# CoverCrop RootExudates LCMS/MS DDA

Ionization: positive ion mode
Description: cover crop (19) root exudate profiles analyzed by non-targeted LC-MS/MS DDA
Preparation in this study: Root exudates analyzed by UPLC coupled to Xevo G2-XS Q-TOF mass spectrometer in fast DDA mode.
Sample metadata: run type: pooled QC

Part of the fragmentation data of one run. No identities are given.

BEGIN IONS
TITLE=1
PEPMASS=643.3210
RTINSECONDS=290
312.9543 51
342.9724 54
435.0991 60
481.9312 69
482.8357 57
484.0695 54
540.1729 83
560.7935 57
565.4949 100
582.4640 66
641.4479 60
END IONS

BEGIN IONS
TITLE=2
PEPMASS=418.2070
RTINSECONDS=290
135.0806 63
135.0914 15
140.0715 23
173.0944 13
189.7786 28
202.1578 16
209.1240 100
213.0340 13
215.2626 15
220.8666 38
234.9103 13
247.0532 14
259.8017 14
276.0686 13
282.7993 13
286.9788 21
316.9847 13
320.6771 37
323.0897 21
376.2136 43
END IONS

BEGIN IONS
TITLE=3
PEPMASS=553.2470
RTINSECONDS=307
271.0368 48
288.9134 67
303.1545 52
327.0898 79
351.0538 98
355.9354 60
435.1680 86
459.1684 100
493.2268 64
END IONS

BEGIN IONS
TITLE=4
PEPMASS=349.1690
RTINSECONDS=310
131.0044 75
149.0602 40
160.1215 37
169.1241 57
180.9447 30
191.9836 37
203.0038 42
220.8755 33
235.0147 87
245.2306 32
248.8784 30
249.0806 33
249.1227 38
250.9100 33
263.1170 30
267.1245 48
278.8305 37
301.1690 32
331.1778 32
332.1996 100
334.0560 35
344.9368 52
346.8545 30
349.1664 33
END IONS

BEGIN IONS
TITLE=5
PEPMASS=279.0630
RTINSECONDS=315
173.0513 4
201.0470 100
202.0515 11
END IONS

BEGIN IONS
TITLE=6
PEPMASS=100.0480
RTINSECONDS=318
58.0304 100
69.0347 31
END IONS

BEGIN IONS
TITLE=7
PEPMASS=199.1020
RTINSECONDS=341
70.0196 5
72.9381 29
72.9435 9
72.9924 34
76.9366 7
85.0686 8
89.9438 11
96.9591 8
96.9654 9
116.9771 100
116.9852 18
117.9367 32
117.9838 5
121.0635 7
122.9735 5
123.0132 6
181.0825 5
185.1227 7
END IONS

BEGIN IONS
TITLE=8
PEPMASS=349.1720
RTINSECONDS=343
154.9998 34
187.0597 36
205.1424 34
219.0921 31
231.8777 61
234.8344 34
258.9404 39
262.1778 44
263.1275 64
277.1472 46
280.9207 49
291.0170 39
291.1557 100
305.1354 30
305.1699 41
331.1850 33
END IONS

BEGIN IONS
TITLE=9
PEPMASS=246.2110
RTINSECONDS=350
57.0705 11
58.0765 6
70.0650 18
70.0725 10
88.0761 93
93.9963 5
102.0878 15
102.0973 33
103.0881 5
105.0713 17
106.0867 64
124.0906 100
131.0905 6
132.9784 9
144.9325 12
148.0906 7
164.9468 5
202.2164 8
219.1664 18
226.1348 14
228.2070 7
228.2336 86
229.1756 5
229.2379 5
END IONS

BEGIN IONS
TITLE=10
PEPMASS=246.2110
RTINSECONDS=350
70.0664 31
85.1069 3
88.0764 61
88.0824 12
102.0902 30
102.0964 27
106.0846 35
106.0907 22
107.0922 7
124.0880 30
142.0331 3
162.1367 4
165.1243 5
184.2106 5
200.2006 9
202.2131 18
202.2230 8
207.0397 4
228.2352 100
229.2448 4
END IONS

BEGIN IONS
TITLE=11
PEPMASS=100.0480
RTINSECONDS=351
58.0228 39
58.0319 100
67.0411 31
69.0301 31
69.0364 32
80.0488 51
98.0747 59
END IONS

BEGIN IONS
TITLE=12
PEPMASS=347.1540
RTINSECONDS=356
124.9900 44
128.0612 39
170.1257 39
174.0982 39
181.0645 52
185.0570 46
202.0885 35
207.1044 35
225.0730 33
226.8955 100
245.0992 35
266.1107 37
289.1368 33
329.1866 33
342.1769 52
END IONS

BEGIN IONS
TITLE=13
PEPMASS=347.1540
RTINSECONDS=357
138.9873 67
148.1196 53
149.0640 58
185.8833 47
207.0966 47
220.8824 42
224.8499 42
243.1028 58
247.1514 40
261.1484 42
265.1044 42
265.8878 100
277.9311 80
289.0294 58
307.0913 82
END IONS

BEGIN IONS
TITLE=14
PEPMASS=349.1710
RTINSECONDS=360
85.0642 34
91.0497 34
114.0991 73
132.9494 36
157.8930 30
163.0955 30
185.0808 28
191.0787 40
204.9767 36
209.0819 28
210.0557 51
212.1054 31
215.0007 34
218.8804 33
218.9678 34
225.1208 82
233.1160 36
235.1347 77
247.1567 28
249.1445 46
250.1864 30
263.9015 30
268.0510 42
291.1528 100
291.1636 77
322.1738 31
331.1841 37
331.2040 30
END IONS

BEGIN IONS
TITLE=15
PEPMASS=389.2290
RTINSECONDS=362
111.0532 69
192.0997 53
204.8801 63
220.8691 47
223.1015 50
223.1270 47
224.0734 55
289.1612 61
307.7510 55
308.0010 47
322.1527 58
389.2299 100
END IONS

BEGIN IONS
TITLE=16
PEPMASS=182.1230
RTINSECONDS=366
56.9435 16
67.0570 3
69.0743 32
79.0518 6
79.0576 10
95.0463 3
95.0940 4
96.0831 18
96.0892 6
97.0654 6
97.9651 13
97.9706 32
98.9667 3
99.0520 4
100.9306 8
100.9617 8
114.0924 100
114.1015 26
115.0955 8
126.0934 3
137.9200 4
141.0683 3
END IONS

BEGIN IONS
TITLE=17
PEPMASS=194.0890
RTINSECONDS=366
70.9778 14
79.0505 6
81.0738 12
83.9486 9
92.0153 6
93.0717 7
97.0469 7
107.0507 72
107.0884 6
112.0087 7
119.0838 6
121.0954 15
135.0466 100
136.0471 6
151.9094 7
END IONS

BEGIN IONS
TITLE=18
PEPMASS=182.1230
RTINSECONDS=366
69.0685 10
71.0867 3
79.0555 15
96.0808 7
97.9694 21
97.9766 5
100.9299 5
114.0942 100
115.0981 4
122.9928 5
124.0819 3
END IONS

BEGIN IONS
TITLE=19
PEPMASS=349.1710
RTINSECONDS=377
135.9850 26
166.0137 49
168.0196 23
175.0316 28
188.0739 29
207.0417 29
220.8945 27
225.0755 26
231.0638 33
235.1444 95
238.8698 23
263.1321 53
267.1336 24
277.1440 35
291.1718 44
291.1984 31
307.0958 24
308.8643 44
309.1415 23
310.8448 26
319.1833 67
331.1998 100
END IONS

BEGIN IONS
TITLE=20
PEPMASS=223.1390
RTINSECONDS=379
56.9423 9
78.9504 6
81.0697 21
91.0561 6
93.0670 14
93.9761 8
96.9342 11
96.9405 20
96.9705 6
96.9798 8
97.9447 6
97.9693 100
99.9432 6
100.9349 13
106.0745 7
107.0874 9
114.9475 7
122.9542 7
131.0813 8
137.1031 19
137.9605 6
137.9654 15
140.9570 6
141.9521 9
150.0265 8
153.0440 12
163.9825 8
165.0274 6
END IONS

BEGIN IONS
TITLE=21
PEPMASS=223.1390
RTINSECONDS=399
55.9403 8
56.9447 5
69.0712 7
71.9563 11
79.0525 7
93.0702 8
93.0776 8
93.9804 6
94.9983 5
95.0452 7
96.9438 22
97.9698 100
100.9310 5
119.0916 17
122.9480 12
122.9795 20
129.0791 8
137.9621 11
137.9748 12
140.9005 5
141.9346 5
141.9577 5
147.0792 5
148.0452 8
159.1071 6
165.0912 6
182.1092 10
221.0664 7
END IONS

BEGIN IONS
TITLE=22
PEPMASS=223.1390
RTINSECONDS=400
56.9435 6
92.9683 10
93.9665 5
95.0844 5
96.9314 5
96.9399 13
96.9690 6
97.9487 25
97.9707 100
97.9784 20
100.9352 18
108.0840 9
113.9634 5
114.9461 7
118.0681 5
119.0169 7
131.0526 7
134.0071 5
135.1163 7
137.9627 11
159.1128 6
163.0511 8
164.9908 8
181.0006 6
181.0505 11
194.0901 5
197.0821 7
208.0749 8
END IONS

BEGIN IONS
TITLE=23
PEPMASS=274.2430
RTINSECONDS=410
70.0629 27
84.9566 27
88.0771 76
102.0933 32
106.0894 100
107.0735 56
119.0863 39
135.0829 50
151.0665 35
184.0138 82
184.9953 32
191.0889 32
197.1429 44
198.1564 30
218.0813 29
228.8527 29
234.1530 32
234.2069 33
246.1983 30
256.2532 65
256.2657 27
274.2449 35
END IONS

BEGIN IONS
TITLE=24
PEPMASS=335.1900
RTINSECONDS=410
121.0243 17
122.0920 19
133.1105 30
134.0043 41
149.1139 15
150.0698 20
153.0183 14
165.1003 34
174.9796 60
179.0652 18
195.0578 15
207.0746 21
221.1194 18
223.9766 29
225.0738 15
227.1720 15
235.0974 21
243.2017 18
248.1670 15
253.1298 21
275.1651 15
277.1718 50
314.6963 16
317.2128 100
317.2734 28
319.2325 14
END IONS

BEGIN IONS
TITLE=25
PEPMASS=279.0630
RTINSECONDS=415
201.0463 100
202.0508 16
END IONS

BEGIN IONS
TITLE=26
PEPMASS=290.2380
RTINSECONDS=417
88.0840 13
99.0431 4
104.0668 3
118.0928 12
119.0230 6
129.0181 3
130.0267 3
147.1227 3
162.9404 3
190.9415 3
233.0863 3
234.1277 8
242.2470 100
243.2471 11
243.2542 24
272.2619 7
272.2707 4
END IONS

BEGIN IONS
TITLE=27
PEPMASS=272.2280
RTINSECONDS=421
69.0397 7
71.0471 3
86.0601 12
95.0936 11
100.0765 27
104.0716 4
118.0844 6
118.0900 17
227.2493 4
228.2303 4
230.1523 8
254.2504 100
255.2389 5
255.2578 18
END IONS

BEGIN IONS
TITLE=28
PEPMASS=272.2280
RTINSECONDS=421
86.0634 24
87.0646 3
100.0765 49
100.0842 17
101.0851 4
104.0763 7
118.0838 11
118.0958 5
121.0729 3
124.0942 3
141.0699 5
172.9413 4
186.9150 3
188.0830 3
212.2372 7
213.1309 7
224.2497 5
225.8565 3
226.8661 10
230.1551 5
235.1059 4
252.8378 5
254.2479 100
255.2520 16
END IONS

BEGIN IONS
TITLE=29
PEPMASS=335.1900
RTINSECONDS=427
105.0906 28
107.0886 39
119.0599 28
121.0664 39
122.0976 61
136.0526 29
137.0555 35
149.0610 28
166.0048 25
179.0717 36
191.0406 28
195.0722 31
203.0261 26
213.0540 25
219.1581 31
235.1372 50
239.0719 35
253.1195 71
253.2229 28
253.8847 100
254.0809 28
263.1617 28
264.1643 46
277.1774 92
279.1367 26
295.0976 33
317.2095 69
END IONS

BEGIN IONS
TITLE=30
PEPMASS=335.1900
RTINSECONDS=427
80.0500 42
132.9258 27
136.0757 26
189.1228 24
200.0997 32
205.1182 27
214.0031 27
221.1530 26
229.0069 27
229.8815 39
231.8847 24
235.1070 35
235.1179 32
235.1256 31
237.1395 32
247.0933 51
251.1343 24
253.1062 63
254.1129 34
263.1674 32
277.1575 31
277.1690 100
277.1885 75
292.1864 26
295.1041 27
295.1449 27
317.1961 24
317.2194 85
END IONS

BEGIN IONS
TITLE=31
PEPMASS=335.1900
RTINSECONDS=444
80.9517 22
93.0298 19
125.0208 19
134.9449 24
136.9338 31
162.0174 41
165.0531 23
166.0302 22
187.0398 20
196.0151 18
203.1111 22
205.1179 42
207.1151 17
208.8437 22
212.8349 19
213.0588 18
220.0498 18
221.1174 24
246.9958 18
253.1121 100
263.1581 22
277.2063 17
291.2784 19
317.2128 40
317.2328 38
END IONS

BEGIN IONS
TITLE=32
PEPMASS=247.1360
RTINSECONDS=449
106.0049 9
107.0650 8
124.0866 100
125.0922 14
131.0871 6
148.0830 6
149.0922 6
149.1301 6
150.0513 8
202.0882 12
228.9937 7
END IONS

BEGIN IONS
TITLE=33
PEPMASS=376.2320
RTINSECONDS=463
57.0671 6
82.9496 9
102.0887 6
208.1400 6
209.1229 27
209.1312 59
210.1063 7
210.8759 8
218.1395 57
219.1279 11
233.1565 6
247.1398 7
251.1290 5
253.1269 7
259.1374 7
275.1713 16
275.1856 7
292.1978 40
292.2146 19
293.1898 56
293.2104 11
302.1862 100
302.2064 10
317.1469 8
335.0916 6
335.1621 8
335.2099 11
336.2255 8
END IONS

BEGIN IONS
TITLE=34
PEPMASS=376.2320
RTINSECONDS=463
194.0984 4
209.1290 29
210.1094 7
210.1179 8
210.1402 4
215.1092 4
219.1133 8
253.1089 5
271.1686 5
274.1963 3
275.1717 5
275.1821 13
275.1919 7
292.2056 31
292.2246 9
293.1883 62
294.1943 9
302.1889 100
303.1900 14
303.2004 5
317.9025 7
335.2230 7
335.2368 3
343.2431 7
358.2578 11
END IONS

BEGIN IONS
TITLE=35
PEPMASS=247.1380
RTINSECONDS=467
69.0675 5
91.0555 5
121.0532 6
123.0439 5
123.1123 5
124.0886 100
124.9888 5
125.0922 17
125.9847 7
148.0831 5
149.0961 14
150.0777 6
151.1076 6
161.1019 6
165.0215 10
165.1192 10
189.1529 7
190.1465 5
232.0821 5
232.1040 6
END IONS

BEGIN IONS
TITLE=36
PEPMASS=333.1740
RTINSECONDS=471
113.9649 60
118.9896 63
130.0239 67
134.0964 70
153.0019 93
158.0174 80
177.1452 67
193.0692 60
207.0685 67
233.0930 60
252.0517 80
252.1499 83
266.9974 100
275.0262 80
292.1864 63
293.1023 60
END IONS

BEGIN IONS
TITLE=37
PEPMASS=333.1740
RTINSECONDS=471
78.0079 56
83.0870 75
173.0564 63
209.8233 69
211.1034 56
215.7865 78
221.1439 72
245.1270 56
251.1202 84
254.9231 100
292.1761 69
END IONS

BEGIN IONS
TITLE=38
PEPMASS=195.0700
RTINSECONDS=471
72.9424 4
77.0399 26
78.0463 5
89.0527 8
91.0468 4
93.0329 13
95.0479 71
95.0555 42
95.0915 4
105.0753 3
107.0587 3
121.0299 100
122.0383 6
124.9888 3
139.0410 6
148.1104 4
149.0583 5
149.0660 5
167.0799 6
END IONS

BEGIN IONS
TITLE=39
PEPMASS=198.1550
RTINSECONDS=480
72.9886 11
83.0850 5
84.9610 5
86.0594 100
86.0641 55
87.0638 6
87.0689 12
91.0537 9
91.0598 13
94.9728 5
97.0537 5
115.0980 6
116.9236 6
117.0775 6
128.1036 7
131.0786 5
132.9942 7
151.0439 6
179.0416 6
END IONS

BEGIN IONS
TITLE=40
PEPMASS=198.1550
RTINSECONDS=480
57.0688 4
69.0400 4
81.0727 3
86.0621 100
86.0674 32
88.9534 4
91.0496 3
91.0557 3
93.0723 5
98.0698 3
116.9765 11
116.9825 6
END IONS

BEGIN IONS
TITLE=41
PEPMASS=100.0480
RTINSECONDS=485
53.0379 39
58.0202 32
58.0276 93
58.0328 39
58.0462 41
58.0680 36
65.0400 98
69.0333 100
70.0656 45
82.0636 31
82.0683 60
98.0649 79
END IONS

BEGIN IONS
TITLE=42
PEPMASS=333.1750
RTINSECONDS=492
109.1021 45
110.0670 75
124.9512 60
135.9993 58
138.9676 45
175.0213 50
190.9091 45
191.0684 53
204.9002 100
211.1034 90
221.0051 63
223.1382 47
229.8899 53
258.0937 75
276.1609 83
293.1630 53
293.2184 68
303.1941 45
319.1719 65
END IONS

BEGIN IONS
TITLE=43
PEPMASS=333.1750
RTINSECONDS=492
114.0552 26
129.0731 29
151.9934 31
211.0740 29
211.0941 100
251.0395 37
252.1508 41
273.8567 28
275.1833 49
276.1707 34
287.1479 28
287.1693 35
288.1299 49
293.2151 72
316.1241 35
END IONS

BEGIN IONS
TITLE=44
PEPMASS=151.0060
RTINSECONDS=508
58.0684 7
68.9801 17
68.9852 24
69.9934 13
77.0285 22
95.0898 5
97.9598 10
110.0092 7
124.9655 100
END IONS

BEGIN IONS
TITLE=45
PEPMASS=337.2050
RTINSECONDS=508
93.0349 12
111.0142 10
122.0349 16
137.0539 13
137.0645 14
157.0373 9
165.0973 13
179.0961 10
179.1146 17
180.1068 9
191.1032 10
191.1494 16
207.1072 20
221.1105 11
221.1302 10
221.1587 25
233.1540 15
235.1342 15
249.1523 16
249.1638 11
249.1832 9
263.1642 13
277.1849 31
291.1975 100
296.1394 18
296.2085 10
297.1339 9
319.2347 26
END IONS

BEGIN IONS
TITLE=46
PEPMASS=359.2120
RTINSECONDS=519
131.0153 40
139.0087 32
159.0445 28
203.8177 51
212.0240 29
230.8215 63
237.1112 31
239.0292 46
243.0713 37
259.1299 28
272.1204 28
278.8488 35
278.8668 29
301.1546 100
319.2202 69
330.1958 32
341.2246 37
END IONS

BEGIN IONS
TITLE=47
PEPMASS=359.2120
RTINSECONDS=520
144.0415 91
182.0161 39
182.0919 44
185.1254 41
215.0208 80
238.1451 98
243.0975 52
256.8995 39
257.1928 74
259.1574 50
275.0646 39
278.8589 46
306.2358 54
319.2327 100
359.2078 75
END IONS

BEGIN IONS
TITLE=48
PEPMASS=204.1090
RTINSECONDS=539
105.0696 4
107.0630 3
107.0778 3
120.0818 8
131.0485 4
131.0739 5
132.0838 3
133.0997 3
134.1002 3
146.0727 3
147.1073 12
148.0821 6
162.1261 4
174.0858 16
174.0954 19
175.0956 8
188.1080 99
189.1157 100
190.1170 8
END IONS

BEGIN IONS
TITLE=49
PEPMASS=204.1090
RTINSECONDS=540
91.0600 3
107.0481 3
107.0731 3
110.0119 16
115.0501 3
120.0806 6
121.0319 4
130.0717 3
133.0703 5
144.0767 3
146.0642 5
146.0746 3
146.0944 4
147.0612 7
161.0853 4
174.0946 62
175.0989 3
188.1054 100
188.1172 62
189.1162 95
190.1199 10
END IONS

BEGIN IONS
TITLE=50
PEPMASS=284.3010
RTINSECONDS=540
81.0758 38
105.0626 11
111.0555 11
119.0704 12
122.9761 12
125.0193 11
144.9563 19
152.0539 15
171.0570 12
185.1253 11
199.9991 12
243.1391 100
244.1430 36
257.1958 12
269.0956 11
END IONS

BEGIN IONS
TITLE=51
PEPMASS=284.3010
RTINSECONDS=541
82.0723 73
108.0900 56
140.0737 80
145.1006 44
159.1105 54
197.0574 51
215.8915 63
228.1513 100
244.1504 59
265.0703 49
END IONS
